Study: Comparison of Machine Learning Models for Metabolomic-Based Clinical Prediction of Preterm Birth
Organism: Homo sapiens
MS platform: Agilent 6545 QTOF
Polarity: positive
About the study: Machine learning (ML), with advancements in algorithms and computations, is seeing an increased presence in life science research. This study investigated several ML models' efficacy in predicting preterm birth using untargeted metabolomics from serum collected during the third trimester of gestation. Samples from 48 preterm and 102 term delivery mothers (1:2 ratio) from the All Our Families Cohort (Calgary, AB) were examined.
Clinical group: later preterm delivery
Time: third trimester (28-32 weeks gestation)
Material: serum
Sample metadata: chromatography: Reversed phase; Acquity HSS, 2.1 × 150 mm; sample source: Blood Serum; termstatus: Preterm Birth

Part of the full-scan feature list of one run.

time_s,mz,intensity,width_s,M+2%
551,615.380,4.6e2,13,-
552,432.268,2.2e3,13,-
552,495.189,7.4e2,4,-
552,429.791,4.9e2,10,-
552,290.639,9.4e2,4,-
552,324.141,7.7e2,4,-
552,235.166,7.1e2,11,-
552,564.304,6.7e2,4,-
553,542.323,2.3e3,4,-
553,365.171,1.6e3,4,-
553,337.233,1.9e3,3,-
553,242.117,1.8e3,4,-
553,445.278,1.8e3,3,-
553,483.225,5.8e2,3,-
553,427.267,5.7e2,4,-
553,249.146,4.5e2,2,-
554,593.367,7.8e2,14,-
554,489.242,4.1e2,2,-
554,319.186,1.1e3,4,-
554,445.198,5.9e2,16,-
554,722.464,4.3e2,6,-
554,112.956,4.2e2,38,-
555,397.254,1.8e3,4,-
555,410.255,2.1e3,12,-
555,797.521,6.1e2,12,-
556,278.175,4.3e2,3,-
556,439.229,2.2e3,4,-
556,251.161,4.6e2,6,-
556,227.201,2.6e3,4,-
557,388.242,1.8e3,12,-
557,153.591,6.0e2,3,-
557,571.354,9.1e2,12,-
557,305.208,1.6e3,5,-
557,228.203,4.7e2,3,-
558,279.098,1.9e3,4,-
558,754.498,4.7e2,10,-
558,325.197,2.7e3,4,-
558,571.856,5.9e2,10,-
559,753.495,1.2e3,10,-
559,549.843,7.4e2,12,-
560,679.458,1.7e3,8,-
560,431.297,2.3e3,7,-
560,388.744,8.3e2,11,-
560,263.199,6.2e2,5,-
561,383.166,5.5e2,6,-
561,279.156,6.3e2,6,-
561,267.193,4.8e2,3,-
561,709.469,2.3e3,10,-
562,365.171,1.3e3,5,-
562,549.341,1.4e3,11,-
563,710.472,7.2e2,10,-
563,366.229,6.7e2,10,-
563,511.286,8.7e2,4,-
563,269.136,5.4e2,4,-
563,78.999,4.6e2,10,-
564,527.328,1.7e3,12,-
564,170.097,6.6e2,4,-
564,415.210,4.8e2,8,-
564,524.850,4.9e2,10,-
564,265.213,4.2e2,4,-
565,527.830,9.3e2,12,-
565,353.228,6.9e2,6,-
565,197.594,5.0e2,4,-
565,439.264,6.5e2,4,-
565,412.319,4.9e2,21,-
566,274.180,2.7e3,3,-
566,228.101,8.7e2,5,-
566,162.100,4.1e2,3,-
566,439.229,2.1e3,3,-
566,220.133,1.4e3,3,-
566,551.383,6.6e2,2,-
566,211.126,4.5e2,4,-
566,421.117,4.4e2,4,-
566,227.102,4.3e2,5,-
566,366.164,2.4e3,3,-
566,336.195,2.1e3,3,-
566,401.173,2.1e3,4,-
566,259.167,1.9e3,10,-
566,291.156,1.2e3,4,-
566,573.364,1.1e3,2,-
566,217.158,9.8e2,4,-
566,360.147,8.2e2,4,-
566,57.069,6.9e2,5,-
566,157.575,6.8e2,4,-
566,419.147,5.0e2,3,-
566,231.174,5.0e2,5,-
566,228.601,4.4e2,2,-
566,138.980,4.2e2,12,-
567,298.177,2.4e3,3,-
567,418.164,1.4e3,4,-
567,178.088,1.4e3,3,-
567,258.080,8.3e2,4,-
567,234.185,5.5e2,4,-
567,299.105,5.4e2,4,-
567,315.682,4.2e2,3,-
567,367.208,1.3e3,4,-
567,307.223,4.2e2,4,-
567,325.176,5.6e2,5,-
567,506.318,4.5e2,12,-
568,485.145,9.0e2,4,-
568,229.099,4.3e2,5,-
568,478.291,6.1e2,4,-
568,221.151,4.4e2,4,-
568,305.208,1.6e3,17,-
568,502.837,5.9e2,12,-
569,505.315,2.3e3,13,-
569,295.187,9.3e2,7,-
569,472.311,5.5e2,11,-
569,387.270,6.3e2,6,-
570,337.103,2.5e3,4,-
570,483.804,1.4e3,12,-
570,644.401,5.3e2,13,-
571,249.182,3.1e3,5,-
571,359.218,2.1e3,4,-
571,319.224,7.4e2,14,-
571,480.824,7.1e2,10,-
571,310.156,6.4e2,4,-
571,332.138,1.2e3,3,-
571,483.302,2.6e3,13,-
571,502.292,4.8e2,3,-
572,317.172,6.8e2,4,-
572,215.582,5.7e2,4,-
573,288.633,5.3e2,4,-
573,277.177,5.2e2,7,-
574,260.638,6.5e2,5,-
574,209.154,7.4e2,4,-
574,200.201,6.3e2,4,-
574,357.277,8.6e2,4,-
574,458.811,7.4e2,11,-
574,504.304,5.0e2,7,-
575,482.322,1.3e3,5,-
575,622.390,8.3e2,11,-
575,292.149,4.5e2,4,-
575,566.320,1.1e3,5,-
576,291.647,1.1e3,5,-
576,450.298,4.6e2,13,-
577,279.156,1.7e3,5,-
577,600.376,1.1e3,12,-
578,168.577,1.2e3,3,-
578,481.276,6.1e2,4,-
578,189.091,5.4e2,4,-
578,485.309,5.2e2,7,-
578,311.126,5.5e2,4,-
578,313.097,6.9e2,4,-
578,335.218,4.7e2,8,-
579,258.623,1.3e3,4,-
579,179.106,1.2e3,4,-
579,359.218,1.0e3,3,-
579,363.177,5.9e2,4,-
579,367.208,5.1e2,2,-
579,500.273,1.6e3,3,-
579,439.778,1.5e3,10,-
579,235.168,6.1e2,5,-
579,291.231,1.9e3,3,-
579,436.798,8.3e2,9,-
579,123.044,7.0e2,3,-
579,572.435,4.2e2,8,-
579,605.385,6.7e2,7,-
580,284.331,6.8e2,13,-
580,440.279,4.7e2,11,-
580,307.223,4.6e2,12,-
580,524.273,8.5e2,4,-
580,578.864,1.0e3,12,-
580,270.623,8.6e2,3,-
580,271.137,7.0e2,6,-
581,293.150,4.9e2,4,-
581,423.198,4.8e2,6,-
581,578.363,1.6e3,12,-
581,347.218,8.5e2,5,-
582,303.646,4.3e2,6,-
582,140.068,2.5e3,7,-
582,855.562,5.8e2,12,-
582,642.245,5.3e2,5,-
582,200.201,1.3e3,4,-
582,287.130,1.3e3,5,-
583,568.336,2.1e3,4,-
583,590.320,1.5e3,3,-
583,289.631,1.4e3,5,-
583,621.281,9.8e2,6,-
583,619.255,6.7e2,4,-
583,558.292,5.2e2,4,-
583,549.298,4.2e2,3,-
583,610.307,2.8e3,4,-
583,627.298,2.8e3,4,-
583,801.986,1.0e3,3,-
583,271.657,6.3e2,6,-
583,288.633,2.8e3,5,-
583,604.290,1.4e3,6,-
583,548.298,6.0e2,4,-
583,550.302,5.5e2,3,-
583,546.795,4.8e2,3,-
583,281.643,4.5e2,5,-
583,575.884,4.2e2,12,-
584,287.632,1.1e3,5,-
584,551.311,1.4e3,3,-
584,300.632,5.2e2,6,-
584,811.537,1.2e3,9,-
584,813.986,4.9e2,2,-
584,651.297,4.4e2,4,-
585,678.294,4.2e2,4,-
585,299.218,6.8e2,6,-
585,414.785,5.5e2,11,-
585,347.180,4.1e2,3,-
586,417.263,2.8e3,13,-
586,291.192,1.0e3,6,-
586,219.195,7.6e2,4,-
586,255.175,6.3e2,3,-
586,339.191,5.3e2,4,-
587,327.213,6.0e2,4,-
587,307.166,1.3e3,3,-
587,556.851,1.2e3,12,-
588,273.109,2.5e3,5,-
588,553.871,5.7e2,14,-
588,314.341,4.7e2,7,-
588,325.176,5.1e2,4,-
589,556.349,2.0e3,13,-
589,454.291,1.2e3,4,-
589,377.171,4.7e2,5,-
589,352.199,6.2e2,3,-
589,535.339,5.7e2,15,-
589,347.161,1.4e3,4,-
589,347.180,6.0e2,4,-
590,395.250,2.7e3,10,-
590,279.195,1.3e3,4,-
590,295.189,4.3e2,8,-
590,767.511,1.8e3,11,-
590,534.838,1.5e3,12,-
590,202.591,4.6e2,4,-
591,92.006,4.5e2,32,-
591,391.163,5.7e2,4,-
591,325.197,4.8e2,3,-
591,534.336,2.6e3,13,-
591,737.500,1.1e3,8,-
592,263.198,9.4e2,5,-
592,90.976,4.5e2,20,-
592,182.961,4.2e2,4,-
592,531.859,7.5e2,11,-
592,78.999,4.1e2,7,-
593,738.503,4.2e2,7,-
593,673.422,5.4e2,15,-
594,297.146,5.7e2,4,-
594,339.213,1.8e3,4,-
595,501.332,4.9e2,14,-
595,321.239,4.6e2,43,-
595,509.846,1.0e3,13,-
596,373.236,6.6e2,13,-
596,512.825,1.8e3,13,-
596,218.105,8.8e2,4,-
597,197.593,9.6e2,4,-
597,381.223,5.4e2,8,-
597,337.176,4.2e2,3,-
597,651.409,9.2e2,13,-
597,177.080,6.9e2,4,-
597,236.095,6.2e2,3,-
597,368.218,5.9e2,4,-
597,315.194,1.6e3,4,-
597,400.125,1.2e3,3,-
597,421.745,1.1e3,4,-
597,350.167,4.7e2,2,-
597,275.161,4.4e2,4,-
598,349.167,1.2e3,3,-
598,332.137,9.3e2,3,-
598,127.073,6.3e2,9,-
598,412.319,6.0e2,8,-
598,317.208,5.7e2,8,-
598,408.121,5.6e2,5,-
598,435.134,4.4e2,4,-
598,215.106,2.6e3,5,-
598,249.184,2.2e3,4,-
598,489.338,2.2e3,7,-
598,332.221,2.1e3,3,-
598,274.180,1.7e3,4,-
598,449.148,1.3e3,4,-
598,670.314,8.5e2,3,-
598,546.354,8.0e2,5,-
598,165.075,6.8e2,5,-
598,639.385,6.2e2,4,-
598,203.107,6.0e2,4,-
598,221.117,5.3e2,4,-
598,194.593,3.0e3,4,-
598,393.157,2.7e3,4,-
598,328.178,2.5e3,3,-
598,297.239,5.9e2,4,-
598,253.142,5.2e2,4,-
598,451.265,4.2e2,4,-
599,410.147,8.4e2,4,-
599,370.257,6.4e2,4,-
599,165.054,6.3e2,4,-
599,359.217,4.6e2,5,-
600,107.966,1.0e3,19,-
600,487.832,9.8e2,11,-
600,351.213,7.9e2,6,-
600,479.319,5.7e2,13,-
601,498.255,4.6e2,4,-
601,539.318,2.0e3,5,-
601,400.722,6.4e2,4,-
602,476.273,3.0e3,4,-
602,246.623,1.7e3,4,-
602,327.192,1.3e3,6,-
602,629.396,1.2e3,11,-
602,495.292,4.4e2,4,-
603,505.310,4.5e2,8,-
603,607.885,9.4e2,13,-
603,305.208,7.9e2,9,-
603,437.192,6.4e2,5,-
604,261.182,7.0e2,7,-
604,429.142,7.4e2,4,-
604,607.383,1.5e3,13,-
604,491.313,7.5e2,9,-
604,269.207,6.5e2,9,-
604,202.591,5.5e2,2,-
604,604.905,4.9e2,14,-
605,465.819,1.1e3,12,-
605,339.191,4.6e2,8,-
605,457.306,4.9e2,12,-
605,469.300,5.7e2,13,-
606,140.068,2.4e3,8,-
606,313.670,5.2e2,7,-
606,581.294,4.1e2,6,-
607,467.260,2.4e3,6,-
607,595.255,6.1e2,6,-
607,597.280,1.2e3,8,-
607,296.145,7.5e2,6,-
607,280.171,5.5e2,7,-
607,603.298,2.9e3,5,-
607,297.146,2.5e3,7,-
607,765.986,2.0e3,3,-
607,991.670,2.0e3,3,-
607,298.144,1.2e3,6,-
607,762.978,8.0e2,3,-
607,618.246,6.3e2,6,-
607,526.302,6.2e2,5,-
607,808.475,5.8e2,3,-
607,522.795,4.8e2,4,-
607,962.591,4.4e2,2,-
608,580.291,1.5e3,7,-
608,524.298,9.9e2,5,-
608,295.642,8.0e2,7,-
608,534.292,6.8e2,4,-
608,445.312,5.5e2,8,-
608,913.604,4.9e2,9,-
608,654.295,4.9e2,4,-
608,356.526,4.2e2,5,-
609,276.633,8.5e2,7,-
609,540.316,6.9e2,5,-
609,292.654,1.1e3,6,-
609,269.643,5.2e2,8,-
609,583.394,4.5e2,9,-
609,98.984,5.6e2,5,-
609,309.622,4.4e2,8,-
610,267.172,1.4e3,4,-
610,585.872,1.2e3,14,-
611,582.892,5.8e2,13,-
612,443.806,8.9e2,12,-
612,869.579,6.9e2,12,-
613,635.433,2.9e3,10,-
613,585.370,1.8e3,14,-
613,561.381,6.0e2,12,-
613,141.958,4.6e2,27,-
613,371.095,5.0e2,2,-
613,435.293,4.9e2,11,-
614,369.098,5.4e2,4,-
614,552.365,4.5e2,11,-
614,563.357,2.6e3,12,-
614,321.239,4.6e2,20,-
614,560.879,7.5e2,13,-
615,319.223,1.3e3,6,-
615,90.976,4.1e2,9,-
615,522.354,2.6e3,5,-
615,544.336,9.6e2,5,-
615,280.654,1.0e3,5,-
615,680.932,4.2e2,12,-
616,475.959,4.4e2,10,-
616,345.166,4.1e2,3,-
617,287.197,5.4e2,5,-
617,680.431,6.0e2,13,-
617,461.283,4.7e2,15,-
618,421.793,7.5e2,10,-
618,243.135,4.9e2,9,-
618,204.138,1.5e3,4,-
619,542.347,6.7e2,15,-
619,413.280,4.7e2,10,-
619,826.556,4.4e2,10,-
620,825.553,1.0e3,11,-
620,259.631,5.4e2,4,-
620,538.866,7.6e2,15,-
620,502.289,6.5e2,4,-
620,425.275,4.6e2,11,-
621,178.088,3.1e3,4,-
621,480.307,2.0e3,4,-
621,157.575,6.0e2,4,-
621,293.207,4.4e2,12,-
621,591.406,2.3e3,9,-
622,198.601,7.2e2,4,-
622,438.296,1.3e3,5,-
622,658.417,9.2e2,11,-
622,460.277,4.3e2,4,-
622,409.265,7.2e2,8,-
622,530.353,4.2e2,12,-
623,399.174,1.2e3,4,-
